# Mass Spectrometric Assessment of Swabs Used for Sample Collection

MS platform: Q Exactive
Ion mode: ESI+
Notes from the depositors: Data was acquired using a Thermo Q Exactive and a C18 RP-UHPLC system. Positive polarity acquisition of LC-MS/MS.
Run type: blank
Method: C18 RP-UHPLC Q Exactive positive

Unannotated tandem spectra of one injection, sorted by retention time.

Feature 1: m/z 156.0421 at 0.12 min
[113.9637, 100]|[72.9374, 79]|[156.0422, 65]|[131.9743, 62]|[90.9477, 29]|[74.0967, 12]|[132.9586, 11]|[130.0632, 8]|[115.9641, 7]|[108.9582, 6]|[114.9649, 5]|[73.9377, 4]|[133.9749, 2]|[141.9597, 2]|[132.9770, 2]|[150.9690, 2]|[53.9396, 1]|[145.9902, 1]|[96.9375, 1]|[149.9847, 1]|[114.9482, 1]|[123.0447, 1]

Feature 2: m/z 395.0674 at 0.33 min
[275.0249, 100]|[187.0453, 69]|[169.0346, 68]|[287.0247, 51]|[199.0452, 34]|[231.0351, 32]|[181.0345, 26]|[145.0347, 20]|[189.0244, 19]|[171.0504, 18]|[213.0244, 17]|[293.0352, 14]|[159.0502, 14]|[173.0294, 13]|[225.0244, 12]|[257.0141, 12]|[161.0294, 12]|[119.0190, 12]|[305.0361, 11]|[243.0349, 11]|[276.0264, 10]|[143.0190, 10]

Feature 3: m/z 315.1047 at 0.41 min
[315.1049, 100]|[87.0439, 3]|[116.0705, 3]|[97.0286, 3]|[163.0392, 3]|[297.0941, 3]|[283.0799, 3]|[123.0442, 3]|[124.0394, 2]|[99.0439, 2]|[126.0546, 2]|[296.0765, 2]|[225.0746, 2]|[153.0541, 2]|[98.0601, 2]|[95.0492, 2]|[70.0655, 2]|[112.0760, 2]|[256.1173, 2]|[200.1288, 2]|[298.0938, 2]|[69.0339, 2]

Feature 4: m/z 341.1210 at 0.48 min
[341.1212, 100]|[309.0968, 6]|[205.0478, 4]|[97.0285, 4]|[200.8669, 3]|[99.0442, 3]|[57.0293, 3]

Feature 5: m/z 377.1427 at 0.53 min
[377.1425, 100]|[207.0317, 20]|[148.9899, 9]|[130.9791, 8]|[369.9567, 5]|[203.9384, 5]|[60.0908, 4]|[65.0218, 4]

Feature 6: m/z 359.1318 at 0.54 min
[359.1316, 100]|[130.9789, 7]|[122.0555, 5]|[54.0559, 5]

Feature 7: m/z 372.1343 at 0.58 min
[205.0471, 100]|[266.0760, 70]|[339.1050, 37]|[372.1324, 30]|[206.0511, 18]|[267.0794, 16]|[340.1095, 7]|[133.0858, 4]|[89.0600, 3]|[349.1513, 3]|[267.7768, 3]|[201.9125, 3]|[56.0338, 3]|[106.0378, 2]|[116.1211, 2]

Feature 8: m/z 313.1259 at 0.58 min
[313.1255, 100]|[215.0595, 9]|[180.0879, 5]|[151.0394, 5]|[134.0959, 5]|[264.7883, 5]|[104.9093, 5]|[60.9032, 4]

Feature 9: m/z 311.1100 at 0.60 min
[311.1097, 100]|[213.0201, 26]|[211.0759, 13]|[237.0201, 12]|[97.0652, 10]|[191.0597, 7]|[164.1828, 6]|[56.9652, 6]|[231.0306, 6]

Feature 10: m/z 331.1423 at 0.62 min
[215.0591, 100]|[331.1415, 68]|[203.0587, 40]|[191.0591, 38]|[185.0481, 35]|[233.0693, 25]|[287.1152, 24]|[189.0427, 23]|[197.0488, 19]|[215.0232, 17]|[233.0338, 11]|[207.0320, 11]|[209.0703, 7]|[56.9653, 7]|[301.1328, 7]|[133.0177, 6]|[151.0391, 6]|[131.0015, 6]|[151.0277, 6]|[171.0324, 5]|[148.9899, 4]|[205.0161, 4]

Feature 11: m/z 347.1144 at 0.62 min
[207.0316, 100]|[148.9897, 44]|[130.9791, 38]|[205.0160, 37]|[213.0211, 23]|[146.9740, 19]|[187.0056, 14]|[231.0318, 12]|[189.0207, 9]|[303.0884, 7]|[191.0588, 4]|[72.9375, 4]|[164.9847, 4]|[215.0898, 3]|[206.0169, 3]|[215.0583, 2]|[90.9478, 2]|[214.0490, 2]|[208.0358, 2]|[89.0713, 2]|[164.2011, 2]|[68.9830, 1]

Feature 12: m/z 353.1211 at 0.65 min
[353.1209, 100]|[219.0540, 60]|[191.0585, 26]|[237.0652, 6]|[220.0583, 4]|[307.1467, 4]|[70.8888, 3]|[221.0421, 3]|[287.9050, 3]|[218.9955, 3]|[77.0121, 3]|[62.9770, 3]|[72.9042, 2]|[72.9365, 2]

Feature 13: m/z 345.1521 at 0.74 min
[345.1520, 100]|[137.0596, 19]|[231.0310, 6]|[68.9626, 5]

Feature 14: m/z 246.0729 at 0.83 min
[217.0750, 100]|[199.0642, 73]|[227.0592, 17]|[218.0783, 16]|[200.0680, 12]|[56.9653, 9]|[84.9598, 8]|[235.0851, 7]|[159.0332, 7]|[246.0731, 6]|[173.0485, 5]|[228.0631, 4]|[141.0222, 3]|[145.0173, 2]|[127.0067, 2]|[147.0326, 2]|[143.1071, 1]|[125.0959, 1]|[129.0220, 1]|[115.0065, 1]

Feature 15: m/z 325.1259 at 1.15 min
[325.1256, 100]|[204.8725, 6]|[59.0649, 5]|[66.9365, 4]

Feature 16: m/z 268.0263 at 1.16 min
[245.0107, 100]|[263.0213, 8]|[226.9997, 7]|[184.9903, 4]|[246.0125, 3]|[90.9473, 2]|[209.0787, 2]|[81.0700, 2]|[136.9043, 2]|[223.0966, 2]|[85.0138, 2]|[244.8849, 2]|[183.0099, 2]|[126.8559, 2]|[95.9747, 1]|[59.0293, 1]|[50.0269, 1]

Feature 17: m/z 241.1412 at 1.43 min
[241.1414, 100]|[199.0053, 29]|[217.0162, 13]|[223.0940, 10]|[72.9375, 6]|[201.0216, 6]|[90.9476, 5]|[213.0215, 4]|[140.9995, 4]|[130.9788, 3]|[184.9915, 3]|[181.0858, 3]|[208.8833, 3]|[167.0698, 3]|[162.9694, 3]|[160.8511, 3]|[69.0339, 3]|[156.9951, 3]|[136.9031, 3]|[84.9601, 3]|[116.9118, 2]

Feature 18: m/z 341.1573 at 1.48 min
[341.1569, 100]|[87.0440, 8]|[90.1227, 7]|[53.9314, 5]

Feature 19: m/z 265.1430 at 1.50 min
[175.0760, 100]|[135.0804, 79]|[119.0856, 78]|[265.1402, 73]|[161.0965, 53]|[187.1118, 52]|[247.1325, 50]|[159.1172, 49]|[159.0806, 47]|[203.1069, 47]|[105.0700, 46]|[165.0913, 44]|[229.1224, 43]|[175.1118, 40]|[95.0492, 39]|[145.1016, 36]|[139.0392, 36]|[147.0808, 33]|[201.1272, 32]|[93.0701, 31]|[111.0443, 31]|[121.0649, 30]

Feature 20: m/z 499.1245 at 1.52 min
[293.0831, 100]|[379.0844, 98]|[337.0726, 59]|[275.0731, 53]|[217.0680, 14]|[391.0862, 14]|[294.0864, 6]|[380.0868, 6]|[319.0611, 5]|[174.9683, 5]|[495.6701, 5]|[317.0874, 4]|[340.7147, 3]|[134.0092, 3]|[55.0685, 3]

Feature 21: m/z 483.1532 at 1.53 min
[321.1015, 100]|[339.1118, 73]|[483.1537, 37]|[363.1139, 14]|[303.0886, 10]|[399.6891, 9]|[285.0802, 8]|[275.8444, 8]|[205.0298, 7]|[328.2037, 7]

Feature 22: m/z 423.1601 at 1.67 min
[423.1632, 100]|[139.0387, 28]|[181.0493, 12]|[123.0443, 11]|[373.0023, 8]|[371.3494, 7]

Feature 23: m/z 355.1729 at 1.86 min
[355.1733, 100]|[151.0393, 8]|[202.7590, 6]|[54.9194, 4]

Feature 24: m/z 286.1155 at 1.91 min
[253.0860, 100]|[225.0913, 55]|[254.0901, 33]|[161.0597, 25]|[286.1153, 19]|[221.0601, 17]|[226.0943, 17]|[267.1559, 9]|[151.0387, 7]|[193.0647, 7]|[222.0647, 6]|[238.0622, 3]|[162.0632, 3]|[210.0673, 3]|[165.0695, 2]|[270.0888, 2]|[268.1606, 2]|[191.1701, 1]|[194.0711, 1]|[146.0355, 1]|[149.0596, 1]|[79.0548, 1]

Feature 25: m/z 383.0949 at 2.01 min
[383.0926, 100]|[117.9673, 5]|[114.9815, 5]|[250.9870, 4]|[90.0856, 4]|[55.9762, 3]

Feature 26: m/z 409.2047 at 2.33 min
[409.2058, 100]|[391.1942, 84]|[278.1610, 29]|[392.1970, 6]|[136.0619, 2]

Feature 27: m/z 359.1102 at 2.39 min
[359.1110, 100]|[162.0288, 23]|[223.8884, 3]|[58.9348, 2]|[69.9487, 2]

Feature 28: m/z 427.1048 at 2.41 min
[259.0263, 100]|[241.0160, 79]|[427.1049, 51]|[199.0059, 8]|[277.0366, 4]|[151.0392, 4]|[242.0183, 3]|[260.0283, 3]|[189.2318, 2]|[338.2530, 2]|[258.0325, 2]|[167.0702, 2]|[64.9281, 2]

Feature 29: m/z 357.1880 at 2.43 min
[357.1891, 100]|[283.1516, 8]|[339.1812, 7]|[137.0594, 4]|[228.0680, 3]|[162.0139, 3]

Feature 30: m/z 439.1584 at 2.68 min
[87.0444, 100]|[181.0499, 62]|[399.4749, 56]|[317.2409, 52]|[220.8763, 49]|[185.0348, 48]|[86.9637, 43]|[66.9702, 41]|[61.9919, 41]
